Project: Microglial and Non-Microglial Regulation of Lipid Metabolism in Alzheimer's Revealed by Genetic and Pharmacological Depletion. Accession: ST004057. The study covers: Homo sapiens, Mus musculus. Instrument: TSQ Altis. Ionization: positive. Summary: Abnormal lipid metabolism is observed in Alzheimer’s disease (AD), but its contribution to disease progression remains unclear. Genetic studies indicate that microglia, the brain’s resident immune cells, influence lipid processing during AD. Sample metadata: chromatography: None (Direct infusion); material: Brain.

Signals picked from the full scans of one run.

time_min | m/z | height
0.04 | 991.7 | 1.6e5
0.05 | 989.0 | 1.2e5
0.06 | 961.1 | 1.1e5
0.08 | 982.2 | 1.1e5
0.08 | 666.8 | 1.6e5
0.08 | 899.9 | 1.0e5
0.09 | 955.7 | 1.3e5
0.09 | 969.8 | 1.3e5
0.11 | 941.2 | 2.2e5
0.11 | 715.9 | 1.7e5
0.13 | 960.1 | 1.4e5
0.13 | 952.1 | 1.4e5
0.13 | 994.0 | 1.2e5
0.13 | 989.2 | 1.5e5
0.13 | 951.0 | 1.0e5
0.15 | 661.8 | 1.9e5
0.16 | 582.4 | 2.2e5
0.17 | 936.7 | 1.9e5
0.18 | 663.9 | 2.1e5
0.18 | 624.9 | 2.0e5
0.18 | 974.8 | 1.3e5
0.18 | 522.5 | 1.3e5
0.18 | 994.5 | 1.1e5
0.19 | 566.6 | 2.2e5
0.21 | 892.0 | 2.4e5
0.22 | 644.6 | 1.9e5
0.22 | 954.7 | 1.7e5
0.22 | 965.7 | 1.4e5
0.23 | 929.0 | 2.1e5
0.23 | 637.0 | 2.1e5
0.23 | 987.7 | 2.0e5
0.23 | 666.1 | 2.0e5
0.23 | 961.0 | 1.3e5
0.24 | 975.3 | 1.8e5
0.24 | 991.1 | 1.0e5
0.26 | 540.8 | 2.3e5
0.26 | 967.9 | 1.6e5
0.26 | 918.0 | 1.6e5
0.26 | 977.9 | 1.2e5
0.27 | 614.5 | 2.4e5
0.27 | 901.9 | 2.2e5
0.27 | 953.7 | 1.5e5
0.27 | 959.0 | 1.4e5
0.29 | 873.3 | 2.0e5
0.32 | 582.7 | 2.3e5
0.32 | 942.9 | 2.0e5
0.32 | 883.7 | 1.9e5
0.33 | 639.8 | 2.3e5
0.33 | 624.6 | 2.2e5
0.33 | 905.1 | 1.9e5
0.33 | 781.9 | 2.1e5
0.33 | 888.8 | 2.0e5
0.33 | 974.8 | 1.7e5
0.33 | 963.1 | 1.6e5
0.33 | 967.5 | 1.6e5
0.33 | 976.9 | 1.6e5
0.33 | 885.1 | 1.6e5
0.34 | 987.0 | 1.7e5
0.35 | 921.1 | 2.3e5
0.35 | 606.0 | 2.2e5
0.36 | 968.6 | 2.2e5
0.36 | 908.8 | 2.1e5
0.36 | 667.8 | 1.7e5
0.37 | 648.9 | 2.4e5
0.37 | 672.2 | 2.0e5
0.37 | 978.1 | 1.5e5
0.38 | 507.7 | 2.1e5
0.38 | 997.5 | 1.8e5
0.38 | 643.0 | 2.4e5
0.38 | 898.8 | 2.2e5
0.38 | 629.7 | 1.8e5
0.40 | 912.9 | 2.0e5
0.40 | 979.9 | 1.6e5
0.40 | 975.8 | 1.4e5
0.41 | 721.8 | 1.8e5
0.41 | 955.7 | 1.8e5
0.41 | 966.9 | 1.6e5
0.42 | 971.5 | 2.4e5
0.42 | 942.2 | 2.3e5
0.42 | 666.4 | 2.1e5
0.42 | 973.0 | 1.7e5
0.42 | 992.9 | 1.6e5
0.43 | 980.7 | 1.5e5
0.43 | 963.4 | 2.3e5
0.43 | 994.5 | 2.2e5
0.43 | 655.8 | 2.1e5
0.43 | 957.9 | 2.1e5
0.43 | 997.8 | 2.1e5
0.43 | 986.7 | 1.8e5
0.43 | 757.8 | 1.8e5
0.44 | 973.5 | 2.3e5
0.44 | 906.1 | 2.1e5
0.44 | 881.8 | 2.1e5
0.44 | 968.0 | 1.6e5
0.44 | 942.9 | 1.4e5
0.45 | 954.7 | 2.3e5
0.45 | 664.9 | 2.3e5
0.45 | 893.7 | 2.1e5
0.45 | 541.9 | 2.1e5
0.46 | 915.9 | 2.2e5
